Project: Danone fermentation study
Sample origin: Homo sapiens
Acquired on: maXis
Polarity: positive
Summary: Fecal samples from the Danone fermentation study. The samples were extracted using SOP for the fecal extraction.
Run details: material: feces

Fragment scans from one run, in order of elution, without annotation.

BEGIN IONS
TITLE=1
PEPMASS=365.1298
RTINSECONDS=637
90.977 100
91.980 8
158.962 47
159.974 4
160.973 5
226.899 6
226.948 74
227.953 12
228.954 5
243.100 4
261.120 5
294.950 4
362.010 4
363.253 5
END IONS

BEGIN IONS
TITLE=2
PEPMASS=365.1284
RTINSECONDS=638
90.977 99
91.981 3
156.133 3
158.964 86
221.087 5
226.950 100
227.962 5
235.037 4
243.100 9
289.159 4
297.001 4
299.156 6
348.789 6
363.229 8
END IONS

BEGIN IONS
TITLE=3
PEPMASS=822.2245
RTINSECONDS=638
158.963 14
226.952 33
687.451 9
786.017 10
787.000 9
802.886 60
803.129 9
803.228 100
803.558 79
803.894 38
804.217 11
807.230 8
819.892 9
822.231 93
END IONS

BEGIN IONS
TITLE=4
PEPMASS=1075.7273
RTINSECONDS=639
226.950 45
294.942 6
319.218 7
362.933 16
430.915 13
566.898 8
770.850 9
838.839 8
906.873 6
1047.742 7
1073.707 6
1073.773 11
1074.225 8
1075.724 100
END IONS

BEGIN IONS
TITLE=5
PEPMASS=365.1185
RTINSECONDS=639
90.977 77
108.988 5
158.964 76
161.020 5
226.949 100
227.958 7
228.951 4
243.101 7
309.094 4
342.075 5
345.966 4
363.189 5
363.225 6
363.247 6
END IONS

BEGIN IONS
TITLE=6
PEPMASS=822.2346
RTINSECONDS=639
216.921 10
226.951 26
430.908 18
685.442 9
787.549 11
791.217 8
802.882 59
803.222 100
803.557 56
803.888 31
804.218 27
818.558 10
820.566 32
820.614 13
END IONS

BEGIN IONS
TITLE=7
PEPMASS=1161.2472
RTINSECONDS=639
173.092 7
226.953 36
337.103 13
362.927 8
430.912 7
447.921 6
566.885 6
918.393 6
1077.233 7
1158.283 10
1158.792 14
1159.286 6
1159.711 9
1161.250 100
END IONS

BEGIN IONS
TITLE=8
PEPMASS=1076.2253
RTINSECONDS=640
158.964 5
226.951 32
298.972 4
301.214 6
337.101 5
362.927 5
430.920 13
634.875 5
838.830 5
1047.708 7
1052.722 7
1053.240 8
1073.757 5
1076.230 100
END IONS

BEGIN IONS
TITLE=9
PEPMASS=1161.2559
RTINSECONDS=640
149.022 4
226.954 29
243.948 5
294.939 4
362.931 8
366.961 4
430.920 8
455.085 4
1027.668 5
1028.600 5
1158.252 4
1158.778 8
1159.292 4
1161.251 100
END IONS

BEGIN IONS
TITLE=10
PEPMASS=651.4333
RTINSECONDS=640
158.964 5
197.852 4
226.952 20
243.941 9
311.296 6
337.103 100
338.108 22
362.927 7
647.771 4
648.096 5
648.444 9
648.569 6
649.394 7
649.434 8
END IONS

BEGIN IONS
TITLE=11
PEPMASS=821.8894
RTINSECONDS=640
87.044 11
158.964 18
226.949 23
295.853 7
362.935 8
706.150 8
798.204 11
798.576 8
802.887 52
803.216 47
803.559 30
803.885 24
818.653 8
821.888 100
END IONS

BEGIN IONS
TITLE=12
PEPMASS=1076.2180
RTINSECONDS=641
226.950 28
294.933 6
336.929 4
362.927 9
430.920 8
498.898 6
566.884 4
702.860 4
770.852 6
1048.220 8
1073.267 5
1073.741 5
1074.235 4
1076.224 100
END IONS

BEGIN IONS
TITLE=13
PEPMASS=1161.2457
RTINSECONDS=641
158.959 5
216.916 4
226.953 13
298.975 4
362.926 4
420.879 5
684.023 4
1028.602 4
1075.712 4
1157.804 5
1157.913 5
1158.277 5
1158.767 7
1161.249 100
END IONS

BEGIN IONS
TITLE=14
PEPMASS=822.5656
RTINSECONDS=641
158.963 19
226.952 23
786.020 17
786.512 14
802.881 58
803.219 70
803.570 30
803.888 26
804.228 18
819.655 10
820.236 11
820.581 13
821.063 16
822.565 100
END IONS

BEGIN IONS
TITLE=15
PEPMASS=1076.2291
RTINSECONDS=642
158.963 5
203.129 4
226.950 38
227.953 7
362.920 5
430.913 11
770.858 6
906.827 5
1047.706 4
1048.239 6
1053.236 7
1053.731 4
1073.750 7
1076.223 100
END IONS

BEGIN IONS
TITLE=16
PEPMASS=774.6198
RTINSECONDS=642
158.963 21
200.951 6
226.952 100
227.953 10
362.923 29
430.910 25
498.900 17
499.898 6
566.883 7
634.879 9
706.632 58
707.632 25
765.287 6
770.622 7
END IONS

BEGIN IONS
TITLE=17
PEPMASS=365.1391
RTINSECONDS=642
90.977 17
158.963 14
163.001 1
226.873 1
226.950 19
227.956 1
228.953 1
229.000 1
243.104 1
298.967 1
363.180 1
363.244 1
365.136 100
END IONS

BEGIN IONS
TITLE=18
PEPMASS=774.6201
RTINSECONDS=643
158.963 20
226.950 75
362.929 25
363.927 8
430.911 38
498.893 19
566.889 16
706.635 100
706.754 9
707.635 38
708.642 17
771.497 10
771.642 8
772.627 8
END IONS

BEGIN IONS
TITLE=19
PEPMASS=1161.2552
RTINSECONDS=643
184.994 4
226.951 10
256.955 4
324.665 4
362.926 5
395.733 3
421.235 3
513.378 4
566.875 3
991.791 4
1075.717 5
1158.775 8
1159.281 9
1161.252 100
END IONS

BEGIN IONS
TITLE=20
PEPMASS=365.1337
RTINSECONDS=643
90.976 13
92.979 1
158.964 12
159.965 1
226.794 1
226.952 19
227.956 1
228.953 1
230.985 1
243.099 1
298.980 1
363.241 2
365.136 100
END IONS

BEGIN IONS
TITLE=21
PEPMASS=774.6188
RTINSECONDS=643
158.964 49
226.950 100
362.926 34
430.919 36
498.902 21
566.882 16
706.568 15
706.638 88
707.638 58
708.638 14
725.490 16
770.619 9
771.532 10
772.638 11
END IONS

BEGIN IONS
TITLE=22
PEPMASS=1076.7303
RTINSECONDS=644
158.965 6
226.952 37
243.941 8
362.922 11
430.912 18
498.913 6
566.886 7
634.861 7
1052.719 7
1053.260 6
1053.732 7
1054.752 6
1074.724 9
1076.739 100
END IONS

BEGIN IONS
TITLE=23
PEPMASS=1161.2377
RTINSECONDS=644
226.951 15
362.921 11
430.912 5
557.419 11
656.112 6
706.653 5
1016.042 5
1028.599 5
1075.727 5
1076.235 6
1076.760 5
1158.772 13
1159.279 11
1161.250 100
END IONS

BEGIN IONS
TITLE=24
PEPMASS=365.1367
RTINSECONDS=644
90.977 13
145.021 1
158.963 16
162.999 1
181.076 1
226.952 23
227.951 1
243.097 1
363.244 1
365.137 100
END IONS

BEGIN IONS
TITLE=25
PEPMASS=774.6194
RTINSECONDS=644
158.965 34
226.951 85
362.931 26
430.913 34
499.878 9
566.891 18
706.635 100
707.632 44
708.646 14
709.664 8
725.158 18
725.488 8
729.614 8
772.021 13
END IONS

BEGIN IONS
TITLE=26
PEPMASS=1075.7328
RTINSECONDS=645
158.966 7
226.952 36
294.938 10
362.930 7
430.912 19
498.904 9
634.871 5
702.882 6
706.627 8
1044.371 5
1052.720 11
1053.217 5
1053.746 5
1075.731 100
END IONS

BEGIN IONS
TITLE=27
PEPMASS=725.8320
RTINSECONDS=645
117.088 2
226.949 5
685.433 22
686.442 9
705.459 2
706.147 3
706.486 4
723.486 2
723.612 2
723.713 2
723.843 3
723.998 3
724.260 2
725.832 100
END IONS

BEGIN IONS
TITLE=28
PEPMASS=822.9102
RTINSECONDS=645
158.964 7
226.950 26
362.936 8
785.508 10
786.033 7
802.886 17
803.218 28
803.559 38
803.901 10
806.878 12
819.913 8
820.561 13
821.056 11
822.899 100
END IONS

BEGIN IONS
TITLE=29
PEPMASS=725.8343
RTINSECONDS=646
90.975 2
117.095 2
244.164 2
467.341 2
685.433 18
686.437 9
687.446 4
706.153 4
706.489 2
706.809 2
723.512 4
724.007 2
724.244 2
725.832 100
END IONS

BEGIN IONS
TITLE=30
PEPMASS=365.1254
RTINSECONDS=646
76.101 4
90.977 100
92.951 3
105.031 4
158.963 79
184.886 3
225.992 4
226.951 68
227.954 5
228.954 12
243.100 13
252.874 6
363.253 7
363.291 4
END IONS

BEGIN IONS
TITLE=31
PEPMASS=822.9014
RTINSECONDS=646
226.952 20
413.269 7
545.361 6
797.519 11
802.538 8
802.893 25
803.213 15
803.552 26
819.902 7
820.229 9
820.552 8
821.067 17
821.276 6
822.900 100
END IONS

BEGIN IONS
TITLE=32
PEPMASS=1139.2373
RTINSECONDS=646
226.950 41
362.924 25
430.909 20
513.386 6
707.647 8
770.852 6
974.807 8
1006.083 11
1105.257 12
1136.259 10
1136.758 17
1136.847 8
1137.193 7
1139.240 100
END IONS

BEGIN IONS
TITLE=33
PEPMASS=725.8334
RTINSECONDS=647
90.976 2
226.947 1
685.432 12
686.431 5
687.449 2
706.140 2
706.473 2
722.501 2
723.164 1
723.498 4
723.852 1
724.182 2
724.252 2
725.834 100
END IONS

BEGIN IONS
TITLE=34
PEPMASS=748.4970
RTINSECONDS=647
226.947 19
724.808 33
725.153 35
725.496 100
725.829 61
726.166 55
726.499 18
744.508 11
744.829 16
745.171 13
745.583 16
745.842 12
746.563 12
746.620 10
END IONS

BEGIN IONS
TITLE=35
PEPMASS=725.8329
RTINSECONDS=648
157.122 1
226.952 3
325.221 1
685.434 12
686.435 7
687.442 2
706.146 1
706.478 1
718.485 1
722.497 1
723.608 2
724.181 2
724.240 2
725.831 100
END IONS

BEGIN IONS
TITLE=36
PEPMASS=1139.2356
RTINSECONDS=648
158.900 4
226.950 25
230.981 4
362.925 16
364.926 4
366.230 4
422.763 4
430.917 21
488.884 5
513.395 4
1023.845 4
1136.759 5
1137.271 4
1139.239 100
END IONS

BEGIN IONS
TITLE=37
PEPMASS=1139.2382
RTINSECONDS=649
158.966 7
226.951 23
268.961 4
337.111 5
430.910 11
498.894 4
514.388 4
838.821 4
974.821 6
1104.746 5
1136.260 6
1136.766 7
1137.266 8
1139.233 100
END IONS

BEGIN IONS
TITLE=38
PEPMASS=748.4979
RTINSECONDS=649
226.954 17
430.919 14
724.811 18
725.155 15
725.494 81
725.831 100
726.160 45
726.511 14
726.835 22
744.491 13
744.832 40
745.510 15
746.588 11
748.492 11
END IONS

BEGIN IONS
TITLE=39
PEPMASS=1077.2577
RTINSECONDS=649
158.965 7
226.950 36
294.941 6
362.928 10
430.916 18
447.911 5
498.896 7
566.901 5
634.871 7
702.861 5
770.849 6
906.822 5
1075.730 44
1077.249 100
END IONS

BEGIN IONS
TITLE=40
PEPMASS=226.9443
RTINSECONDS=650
90.950 1
90.976 100
91.980 2
158.963 36
226.948 2
END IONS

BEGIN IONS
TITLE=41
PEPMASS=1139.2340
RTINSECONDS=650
158.967 5
226.950 19
265.965 4
294.940 4
362.922 8
430.917 9
466.940 4
801.534 3
1105.778 4
1134.793 3
1136.213 4
1136.271 4
1136.755 5
1139.233 100
END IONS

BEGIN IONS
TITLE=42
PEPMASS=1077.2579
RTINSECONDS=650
158.961 6
226.950 16
362.920 10
430.914 12
498.918 4
566.891 4
634.878 4
770.848 4
1037.113 4
1073.252 4
1074.745 6
1075.616 5
1075.718 26
1077.250 100
END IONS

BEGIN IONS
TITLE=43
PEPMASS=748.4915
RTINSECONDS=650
158.964 16
226.950 14
725.160 23
725.498 100
725.833 93
726.161 61
726.506 34
726.836 18
744.507 22
744.828 17
745.174 30
745.521 14
745.615 16
745.832 17
END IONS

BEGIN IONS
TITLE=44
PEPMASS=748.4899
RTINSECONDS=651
226.951 30
615.569 14
724.845 14
725.143 16
725.501 100
725.828 92
726.165 71
726.492 18
726.849 12
744.502 27
744.835 31
745.171 47
745.499 21
745.595 22
END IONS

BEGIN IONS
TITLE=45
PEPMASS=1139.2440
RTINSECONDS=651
158.965 6
226.949 17
290.141 4
298.959 3
362.921 13
365.150 5
430.907 11
557.413 3
1005.596 4
1105.268 5
1135.847 4
1136.279 4
1136.743 7
1139.242 100
END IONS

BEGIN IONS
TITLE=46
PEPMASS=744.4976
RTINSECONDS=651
150.125 20
200.953 12
226.951 35
270.976 12
362.930 10
469.917 9
724.816 15
725.498 62
725.836 100
726.141 20
726.500 21
726.824 9
741.990 11
744.495 90
END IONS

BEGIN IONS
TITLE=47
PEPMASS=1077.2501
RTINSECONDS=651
158.966 4
226.951 37
230.991 4
265.961 4
294.933 5
298.981 5
337.108 5
362.925 12
430.916 21
498.904 6
537.909 5
940.079 5
1075.737 18
1077.245 100
END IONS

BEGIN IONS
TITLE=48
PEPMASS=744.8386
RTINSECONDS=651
150.129 10
226.952 22
349.201 10
362.924 9
430.920 10
725.152 21
725.493 69
725.560 8
725.831 100
726.158 36
726.508 11
741.516 9
741.991 9
744.838 45
END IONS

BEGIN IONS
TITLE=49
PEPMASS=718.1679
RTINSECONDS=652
81.029 17
90.975 27
117.094 16
124.086 14
157.120 13
158.964 46
226.951 100
243.942 38
248.163 19
438.301 14
447.283 14
447.910 21
448.291 19
467.817 14
END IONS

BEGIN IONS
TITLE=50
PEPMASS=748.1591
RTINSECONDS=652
226.953 10
709.376 15
725.495 89
725.831 100
726.169 53
726.247 12
726.500 23
744.165 25
744.495 76
744.825 58
745.166 20
745.497 16
745.583 19
745.834 14
END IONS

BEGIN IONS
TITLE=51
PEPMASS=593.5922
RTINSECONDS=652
132.989 5
158.964 5
184.883 6
226.947 7
252.965 8
309.323 15
310.311 100
311.311 14
327.338 11
487.339 5
589.888 5
591.245 5
591.411 10
593.597 42
END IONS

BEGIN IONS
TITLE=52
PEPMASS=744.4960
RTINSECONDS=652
150.126 13
158.966 11
226.950 23
243.945 7
430.914 13
724.812 13
725.498 71
725.831 98
726.098 6
726.167 45
726.499 20
729.503 9
742.992 7
744.497 100
END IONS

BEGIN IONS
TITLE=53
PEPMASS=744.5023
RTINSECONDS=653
129.989 4
150.129 6
226.950 13
430.913 8
472.908 7
633.114 4
725.500 62
725.831 60
726.176 27
726.503 20
741.489 7
741.572 5
742.514 7
744.500 100
END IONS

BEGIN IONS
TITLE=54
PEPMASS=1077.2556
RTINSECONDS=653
158.963 7
226.952 47
294.933 5
362.926 12
420.880 5
430.921 14
498.900 5
566.890 4
583.870 5
702.870 5
770.864 6
960.836 5
1075.724 16
1077.258 100
END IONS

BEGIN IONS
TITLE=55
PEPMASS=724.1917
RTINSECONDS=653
87.045 19
117.093 12
226.957 14
278.248 12
338.118 13
685.440 100
686.441 33
687.440 12
705.024 15
720.300 14
721.356 11
721.514 17
724.193 17
END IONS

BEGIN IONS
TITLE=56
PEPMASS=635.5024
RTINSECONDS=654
90.977 11
158.965 36
226.952 100
239.126 9
283.264 19
298.963 5
309.284 6
311.291 7
362.927 22
363.931 4
430.917 29
498.912 5
633.405 8
635.502 19
END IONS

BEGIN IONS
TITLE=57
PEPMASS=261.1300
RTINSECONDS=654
139.066 2
151.134 1
156.988 2
189.093 1
203.016 1
245.153 1
259.091 2
259.121 1
261.131 100
END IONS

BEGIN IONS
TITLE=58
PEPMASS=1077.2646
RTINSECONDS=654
216.918 3
226.952 28
227.953 9
352.903 4
362.928 4
430.914 13
573.521 4
725.494 4
770.864 3
906.853 5
1005.031 4
1074.759 4
1075.722 12
1077.258 100
END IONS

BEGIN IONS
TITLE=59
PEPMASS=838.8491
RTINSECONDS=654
158.965 17
226.952 100
294.935 9
298.975 5
362.923 19
430.916 17
498.901 11
566.891 27
634.868 6
702.872 20
703.870 6
822.893 7
835.704 6
836.545 7
END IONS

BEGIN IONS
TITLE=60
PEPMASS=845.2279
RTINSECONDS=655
226.951 49
298.968 15
362.926 27
816.540 16
822.233 71
822.572 100
822.907 46
823.240 54
823.567 24
840.880 21
841.235 12
841.537 14
842.251 13
843.567 31
END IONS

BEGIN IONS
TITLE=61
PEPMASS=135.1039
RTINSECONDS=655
98.916 3
119.073 2
120.079 12
121.090 15
124.970 4
125.967 2
132.079 2
135.103 100
END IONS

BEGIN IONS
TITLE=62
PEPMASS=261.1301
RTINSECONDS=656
135.005 1
141.057 2
145.066 1
203.146 1
228.075 1
261.130 100
END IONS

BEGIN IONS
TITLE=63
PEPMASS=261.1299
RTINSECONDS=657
123.045 1
161.094 1
171.197 1
189.092 2
219.126 1
257.727 2
261.130 100
END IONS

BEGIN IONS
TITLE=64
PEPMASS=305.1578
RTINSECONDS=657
89.077 2
90.974 3
91.052 5
113.063 2
194.114 1
212.245 3
303.141 3
303.176 3
305.155 100
END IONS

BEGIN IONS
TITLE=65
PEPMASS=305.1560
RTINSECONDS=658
91.054 2
136.114 2
212.236 6
213.242 1
239.029 1
247.115 2
264.996 2
265.107 1
303.113 3
303.224 1
305.155 100
END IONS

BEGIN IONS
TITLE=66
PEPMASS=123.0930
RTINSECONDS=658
105.951 3
123.091 100
END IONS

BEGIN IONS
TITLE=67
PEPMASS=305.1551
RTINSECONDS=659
87.046 1
92.058 3
136.106 2
162.104 1
236.015 2
237.110 2
287.165 2
303.115 1
303.144 2
305.157 100
END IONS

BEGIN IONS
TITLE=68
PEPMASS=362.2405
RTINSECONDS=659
89.977 4
90.976 95
135.043 2
158.963 75
159.966 3
226.951 90
227.956 5
228.958 5
243.058 3
243.095 3
268.292 2
360.264 3
360.357 5
362.242 100
END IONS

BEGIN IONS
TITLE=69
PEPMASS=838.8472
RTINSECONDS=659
90.975 4
158.964 28
226.952 100
227.948 8
294.938 11
362.919 18
363.930 4
430.916 14
498.909 6
566.885 22
567.885 6
634.873 10
702.857 17
822.249 7
END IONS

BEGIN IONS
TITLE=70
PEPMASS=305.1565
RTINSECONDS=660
91.055 3
139.002 2
156.101 2
170.020 1
212.236 6
214.230 1
238.958 2
251.190 2
258.002 1
303.136 2
305.157 100
END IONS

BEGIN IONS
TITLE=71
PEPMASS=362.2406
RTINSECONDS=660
90.977 39
158.964 22
161.025 1
226.951 30
227.960 2
228.950 1
243.102 4
270.729 1
292.162 2
294.938 2
304.051 2
340.723 2
360.366 1
362.242 100
END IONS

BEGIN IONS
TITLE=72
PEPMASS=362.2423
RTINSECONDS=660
90.976 21
108.990 1
153.038 1
158.964 25
203.039 1
203.898 1
203.931 1
209.820 1
226.951 31
227.953 2
264.101 1
360.211 1
360.373 1
362.242 100
END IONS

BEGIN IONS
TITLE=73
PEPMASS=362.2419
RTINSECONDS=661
90.977 31
91.980 1
158.963 29
199.097 1
221.112 1
226.909 2
226.953 32
227.940 2
237.119 1
244.964 2
298.999 1
360.252 1
360.374 4
362.242 100
END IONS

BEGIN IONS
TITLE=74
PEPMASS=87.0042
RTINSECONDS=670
86.006 26
86.872 5
87.004 100
87.038 7
END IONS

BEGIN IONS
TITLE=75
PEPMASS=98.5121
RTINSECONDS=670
77.998 11
82.997 2
86.006 6
87.004 100
87.032 2
88.008 4
90.949 12
95.009 3
96.010 70
97.008 7
END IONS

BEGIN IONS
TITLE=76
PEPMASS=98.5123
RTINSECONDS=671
74.952 3
77.998 4
87.004 100
88.005 9
89.965 2
90.947 14
96.009 81
96.084 2
97.011 9
END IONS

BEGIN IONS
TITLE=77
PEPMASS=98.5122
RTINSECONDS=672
74.938 4
77.998 8
86.007 8
87.005 100
88.003 5
90.948 17
92.948 2
96.010 80
97.011 6
END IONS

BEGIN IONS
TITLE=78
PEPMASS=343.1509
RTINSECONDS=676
105.035 18
106.039 6
159.970 6
163.076 100
164.077 18
226.866 6
248.897 9
254.854 7
264.991 5
283.254 5
307.864 8
311.876 7
318.890 6
321.394 5
END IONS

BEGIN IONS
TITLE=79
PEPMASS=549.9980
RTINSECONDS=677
115.955 21
133.969 31
149.985 9
151.977 15
433.942 10
470.981 11
481.734 9
490.227 9
496.405 9
526.995 100
527.493 14
527.987 16
528.475 11
538.493 22
END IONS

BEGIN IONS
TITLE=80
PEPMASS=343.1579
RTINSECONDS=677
105.033 45
163.074 100
210.843 8
239.160 8
242.838 13
247.861 9
257.906 8
276.858 8
300.358 9
307.362 14
308.871 11
310.876 9
314.356 8
339.372 9
END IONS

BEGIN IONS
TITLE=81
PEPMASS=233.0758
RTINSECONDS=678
105.034 17
152.903 6
170.915 15
173.994 6
188.927 24
191.940 9
193.929 9
211.904 8
211.944 25
217.939 7
218.077 12
224.936 7
225.910 6
233.077 100
END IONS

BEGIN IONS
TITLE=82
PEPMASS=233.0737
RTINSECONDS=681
105.033 57
121.968 37
131.976 39
155.979 34
188.927 48
193.930 37
199.936 30
208.955 39
209.941 55
210.941 74
211.945 100
213.929 34
215.028 32
221.964 41
END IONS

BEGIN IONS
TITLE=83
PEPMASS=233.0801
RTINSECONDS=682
105.032 100
137.004 30
160.990 33
162.012 36
170.911 72
190.965 45
193.924 57
209.940 74
210.933 58
211.939 63
215.030 29
221.075 33
227.959 33
229.956 54
END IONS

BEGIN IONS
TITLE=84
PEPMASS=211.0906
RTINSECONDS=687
105.033 51
106.041 10
130.086 9
149.058 100
150.065 14
150.933 11
164.120 7
171.107 12
186.957 6
188.923 23
189.952 9
190.942 9
194.997 9
206.929 9
END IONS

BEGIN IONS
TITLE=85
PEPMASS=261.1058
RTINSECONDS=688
140.151 86
143.105 100
167.006 76
190.958 72
192.891 79
200.869 93
216.864 76
228.955 86
238.880 100
241.880 93
242.835 83
249.008 66
255.032 86
256.942 72
END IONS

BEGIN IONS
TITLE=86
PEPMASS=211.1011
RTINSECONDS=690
85.099 6
95.050 7
101.065 8
105.035 39
125.985 6
131.966 10
149.059 100
150.059 23
162.003 7
169.123 7
170.915 11
171.030 11
173.906 7
195.115 7
END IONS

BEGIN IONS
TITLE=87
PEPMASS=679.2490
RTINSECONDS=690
105.035 8
221.967 12
326.866 8
337.107 39
342.826 8
365.037 8
365.134 100
366.129 12
406.026 8
474.556 8
478.869 12
543.804 18
591.170 17
631.753 10
END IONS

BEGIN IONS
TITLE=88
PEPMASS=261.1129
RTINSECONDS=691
132.964 12
168.922 11
175.986 5
176.984 6
210.930 8
214.930 5
242.902 8
244.028 9
256.895 7
261.114 100
END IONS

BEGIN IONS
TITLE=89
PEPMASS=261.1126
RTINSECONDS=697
161.952 91
164.921 62
175.037 56
177.983 59
190.964 50
227.156 79
237.007 82
237.933 100
258.081 82
259.113 59
END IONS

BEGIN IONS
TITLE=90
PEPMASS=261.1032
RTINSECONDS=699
111.013 81
113.064 97
169.012 81
170.910 87
178.951 66
181.962 59
192.977 62
196.919 59
196.937 87
207.132 100
213.973 62
214.935 91
219.050 91
256.942 72
END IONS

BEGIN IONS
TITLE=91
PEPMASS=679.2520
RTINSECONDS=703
77.041 7
126.053 8
149.956 9
282.249 9
337.104 100
338.109 17
365.078 8
365.137 89
366.137 29
376.046 7
418.100 8
495.825 8
544.703 7
619.823 8
END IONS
